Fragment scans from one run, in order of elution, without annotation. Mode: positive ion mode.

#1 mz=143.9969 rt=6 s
• 83.9300; 39
• 84.9377; 35
• 84.9598; 999
• 97.0076; 58
• 102.9476; 30
• 102.9703; 169
• 120.0236; 187
• 120.9810; 41
• 121.9663; 34
• 122.0192; 261

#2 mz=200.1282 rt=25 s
• 58.0656; 154
• 70.0653; 146
• 72.0810; 259
• 74.0967; 101
• 84.0445; 91
• 84.0808; 216
• 86.0966; 227
• 87.0441; 93
• 98.0964; 347
• 114.0663; 89
• 126.0550; 103
• 128.1069; 168
• 136.0757; 90
• 154.0977; 116
• 163.0858; 92
• 181.0968; 128
• 182.0938; 142
• 200.1263; 999

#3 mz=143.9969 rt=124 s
• 84.9598; 999
• 97.0077; 93
• 102.9702; 207
• 120.0236; 269
• 120.9809; 54
• 121.9661; 48
• 122.0192; 332

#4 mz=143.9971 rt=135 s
• 78.9972; 23
• 84.9598; 999
• 86.0966; 27
• 97.0076; 124
• 102.0133; 45
• 102.9701; 153
• 120.0234; 304
• 120.9806; 27
• 121.9660; 53
• 122.0192; 405

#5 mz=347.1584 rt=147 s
• 72.0810; 79
• 84.0809; 114
• 86.0965; 92
• 97.0851; 72
• 329.1461; 89
• 331.1807; 80
• 347.1578; 999

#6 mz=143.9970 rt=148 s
• 84.9598; 999
• 86.0965; 28
• 97.0076; 115
• 102.0129; 24
• 102.9703; 189
• 120.0237; 342
• 120.9808; 60
• 121.9663; 86
• 122.0192; 465

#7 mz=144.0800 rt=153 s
• 56.9655; 22
• 84.9598; 999
• 97.0079; 35
• 102.9702; 187
• 103.9558; 20
• 117.0702; 34
• 120.0236; 133
• 120.9814; 75
• 121.9662; 157
• 122.0192; 829
• 144.0807; 498

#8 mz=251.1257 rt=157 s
• 101.0595; 26
• 233.1644; 21
• 234.9373; 21
• 251.1251; 999

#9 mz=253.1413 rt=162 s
• 103.0536; 14
• 149.0713; 22
• 239.1026; 122
• 253.1408; 999

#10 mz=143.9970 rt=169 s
• 56.9651; 26
• 78.9973; 25
• 84.9598; 999
• 86.0965; 23
• 97.0076; 105
• 102.0129; 22
• 102.9700; 190
• 103.0540; 26
• 117.0699; 25
• 120.0235; 394
• 120.9806; 75
• 121.9661; 113
• 122.0192; 534

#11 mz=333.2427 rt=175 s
• 84.0808; 72
• 107.0856; 92
• 119.0859; 41
• 121.1014; 40
• 133.1013; 52
• 145.1015; 67
• 147.1161; 54
• 177.1266; 48
• 196.0793; 47
• 240.1595; 50
• 269.0827; 37
• 283.1603; 42
• 285.2230; 64
• 298.8260; 46
• 333.2433; 999

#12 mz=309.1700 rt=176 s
• 84.0808; 42
• 157.9368; 46
• 284.0482; 50
• 298.3144; 48
• 309.1685; 999

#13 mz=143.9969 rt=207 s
• 60.9580; 94
• 78.9972; 31
• 84.9598; 999
• 97.0075; 164
• 102.0131; 27
• 102.9702; 233
• 103.0542; 34
• 103.9557; 24
• 120.0236; 421
• 120.9807; 68
• 121.9663; 220
• 122.0193; 711

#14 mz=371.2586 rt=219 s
• 81.0701; 83
• 93.0700; 102
• 95.0857; 96
• 109.1012; 79
• 123.0806; 95
• 133.1013; 87
• 145.1015; 219
• 147.1175; 61
• 157.1012; 106
• 159.1165; 183
• 175.1119; 73
• 185.1327; 100
• 197.1337; 63
• 199.1486; 67
• 211.1481; 234
• 335.2364; 258
• 353.2475; 813
• 371.2610; 999

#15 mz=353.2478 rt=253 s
• 67.0546; 60
• 69.0707; 53
• 78.9272; 60
• 81.0699; 102
• 89.9633; 55
• 105.0696; 77
• 119.0855; 107
• 131.0852; 81
• 133.1010; 67
• 157.1014; 148
• 159.1168; 88
• 185.1324; 112
• 225.1644; 105
• 282.1103; 59
• 307.2419; 70
• 335.2361; 228
• 353.2440; 999

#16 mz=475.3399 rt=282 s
• 69.0700; 64
• 88.9558; 63
• 159.1161; 148
• 465.9052; 71
• 475.3397; 999

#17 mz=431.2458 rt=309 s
• 51.9429; 49
• 75.0266; 111
• 135.0536; 69
• 269.2572; 66
• 269.8335; 63
• 324.9463; 70
• 369.8078; 59
• 395.2260; 108
• 411.2424; 71
• 413.2299; 541
• 431.2441; 999

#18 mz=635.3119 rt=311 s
• 83.9961; 28
• 224.0591; 244
• 242.0700; 52
• 331.1351; 158
• 349.1430; 999
• 350.1471; 125
• 367.1537; 272
• 452.8756; 33
• 510.2235; 112

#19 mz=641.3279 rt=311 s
• 55.0153; 26
• 81.0537; 27
• 212.0656; 355
• 224.0660; 999
• 225.0691; 38
• 269.1249; 33
• 315.1665; 167
• 337.1497; 652
• 338.1514; 50
• 349.1511; 137
• 409.7358; 34

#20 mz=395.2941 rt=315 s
• 69.0703; 74
• 81.0700; 497
• 95.0857; 141
• 97.1014; 127
• 107.0857; 80
• 121.1010; 76
• 131.0852; 85
• 145.1009; 124
• 157.1013; 999
• 171.1168; 84
• 185.0091; 71
• 185.1332; 75
• 197.1331; 124
• 211.1483; 157
• 225.1639; 102
• 395.2905; 806

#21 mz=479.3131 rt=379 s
• 96.9992; 44
• 127.9271; 43
• 297.7376; 49
• 339.2891; 118
• 340.8136; 49
• 349.8382; 49
• 362.0490; 63
• 479.3132; 999

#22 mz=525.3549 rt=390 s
• 52.0649; 62
• 68.0432; 63
• 416.8840; 83
• 466.2400; 82
• 525.3557; 999

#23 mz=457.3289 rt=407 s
• 69.0803; 38
• 80.9481; 230
• 115.0481; 43
• 118.8439; 37
• 158.0668; 56
• 408.6559; 55
• 433.2627; 74
• 457.3348; 999

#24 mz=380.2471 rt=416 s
• 71.9448; 61
• 89.0669; 63
• 102.9780; 80
• 207.1795; 65
• 321.2107; 491
• 339.2208; 999
• 357.2316; 482

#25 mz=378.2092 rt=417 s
• 149.0024; 66
• 335.1665; 459
• 337.1828; 999
• 355.1924; 563

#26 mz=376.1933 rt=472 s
• 72.9375; 25
• 90.9475; 20
• 331.1342; 53
• 333.1509; 185
• 335.1666; 999
• 336.1699; 126

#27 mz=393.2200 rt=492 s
• 69.0079; 35
• 198.2062; 43
• 217.8363; 38
• 307.1354; 87
• 309.1511; 325
• 311.1659; 241
• 327.1605; 90
• 329.1773; 999
• 330.1823; 73
• 347.1882; 279

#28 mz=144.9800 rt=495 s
• 62.9294; 169
• 103.9555; 116
• 120.9646; 32
• 121.9661; 999
• 144.9820; 38

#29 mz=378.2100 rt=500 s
• 50.9206; 32
• 52.0147; 32
• 54.9299; 37
• 333.1497; 61
• 335.1663; 529
• 336.1711; 54
• 337.1818; 999
• 338.1855; 55
• 353.1793; 58
• 355.1931; 735
• 356.1988; 74

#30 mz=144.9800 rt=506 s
• 62.9294; 180
• 103.9555; 123
• 120.9649; 29
• 121.9661; 999
• 144.9821; 44

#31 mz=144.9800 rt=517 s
• 62.9294; 187
• 103.9555; 134
• 120.9650; 25
• 121.9661; 999
• 144.9821; 41

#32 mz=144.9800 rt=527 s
• 62.9294; 225
• 103.9555; 139
• 120.9648; 28
• 121.9661; 999
• 144.9818; 43

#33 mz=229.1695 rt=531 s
• 58.9226; 48
• 229.1700; 999

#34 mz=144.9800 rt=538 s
• 62.9294; 182
• 103.9554; 141
• 120.9649; 30
• 121.9660; 999
• 144.9820; 42

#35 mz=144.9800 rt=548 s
• 62.9295; 203
• 103.9556; 144
• 120.9647; 41
• 121.9661; 999
• 144.9824; 44

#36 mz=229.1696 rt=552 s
• 148.0877; 54
• 229.1694; 999

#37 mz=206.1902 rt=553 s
• 113.9636; 142
• 114.9657; 75
• 115.9640; 813
• 116.0529; 21
• 116.9721; 23
• 131.9741; 61
• 132.9759; 21
• 133.9745; 245
• 134.0962; 19
• 165.1143; 21
• 165.9910; 71
• 184.0013; 87
• 206.1903; 999

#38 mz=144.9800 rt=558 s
• 62.9294; 190
• 103.9554; 127
• 120.9648; 34
• 121.9661; 999
• 144.9824; 36

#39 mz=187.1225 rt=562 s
• 63.9276; 28
• 69.0400; 33
• 88.0216; 196
• 101.9298; 29
• 122.9643; 342
• 145.9807; 52
• 154.9539; 45
• 171.1042; 40
• 187.1218; 999

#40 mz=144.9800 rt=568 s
• 62.9295; 194
• 103.9555; 131
• 120.9648; 28
• 121.9662; 999
• 144.9822; 32

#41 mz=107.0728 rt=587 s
• 51.0611; 42
• 60.9383; 48
• 107.0730; 999

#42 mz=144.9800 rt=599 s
• 62.9295; 180
• 103.9556; 147
• 121.9661; 999
• 144.9824; 43

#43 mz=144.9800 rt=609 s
• 62.9293; 204
• 103.9556; 130
• 121.9661; 999
• 144.9818; 26

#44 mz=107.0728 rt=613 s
• 85.9890; 111
• 107.0732; 999

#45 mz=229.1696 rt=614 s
• 59.0267; 42
• 69.0318; 41
• 92.9013; 45
• 229.1697; 999

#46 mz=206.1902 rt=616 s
• 115.9640; 511
• 121.0883; 22
• 133.9746; 125
• 156.9910; 33
• 165.9911; 33
• 184.0018; 33
• 206.1902; 999

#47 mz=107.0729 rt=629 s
• 101.1339; 64
• 103.9849; 70
• 107.0731; 999

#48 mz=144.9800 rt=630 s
• 62.9295; 195
• 103.9554; 148
• 120.9646; 21
• 121.9661; 999

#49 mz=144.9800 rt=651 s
• 62.9294; 198
• 103.9554; 130
• 120.9640; 21
• 121.9661; 999
• 144.9825; 33

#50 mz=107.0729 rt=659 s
• 61.9289; 69
• 69.9995; 70
• 79.0542; 109
• 107.0731; 999

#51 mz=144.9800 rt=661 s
• 62.9295; 165
• 103.9557; 126
• 120.9650; 31
• 121.9661; 999
• 123.8402; 22
• 144.9821; 26

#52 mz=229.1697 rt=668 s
• 66.0429; 63
• 91.0076; 55
• 93.0306; 65
• 131.8341; 63
• 229.1696; 999

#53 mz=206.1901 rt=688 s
• 91.9625; 18
• 115.9639; 460
• 133.9745; 117
• 184.0015; 31
• 206.1903; 999

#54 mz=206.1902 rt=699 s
• 91.1133; 18
• 105.8725; 20
• 115.9638; 463
• 119.9662; 22
• 129.0947; 19
• 133.9745; 115
• 165.9914; 27
• 184.0023; 38
• 206.1904; 999

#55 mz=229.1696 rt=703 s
• 77.9978; 22
• 148.0870; 178
• 229.1696; 999

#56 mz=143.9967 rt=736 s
• 60.9581; 29
• 62.9294; 81
• 78.9971; 45
• 83.9299; 33
• 84.9597; 999
• 97.0076; 162
• 102.0129; 39
• 102.9481; 31
• 102.9701; 161
• 103.9554; 68
• 120.0235; 380
• 120.9649; 82
• 120.9804; 72
• 121.9660; 450
• 122.0192; 698

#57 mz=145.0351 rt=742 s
• 62.9294; 50
• 84.9598; 222
• 97.0075; 83
• 102.9704; 31
• 121.9660; 278
• 122.0192; 999
• 126.9554; 33

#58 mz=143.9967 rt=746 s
• 83.9299; 33
• 84.9378; 31
• 84.9597; 999
• 97.0074; 84
• 102.9480; 50
• 102.9703; 151
• 120.0235; 255
• 120.9807; 44
• 121.9660; 69
• 122.0191; 370

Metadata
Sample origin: Rattus
Mass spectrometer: Q Exactive
Study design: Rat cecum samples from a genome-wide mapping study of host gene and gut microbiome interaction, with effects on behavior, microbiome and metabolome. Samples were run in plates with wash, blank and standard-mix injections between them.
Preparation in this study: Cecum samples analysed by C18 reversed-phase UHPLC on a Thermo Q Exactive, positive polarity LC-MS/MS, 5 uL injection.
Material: cecum
Method: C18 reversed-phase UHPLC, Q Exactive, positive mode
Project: SEED - Rat Cecum
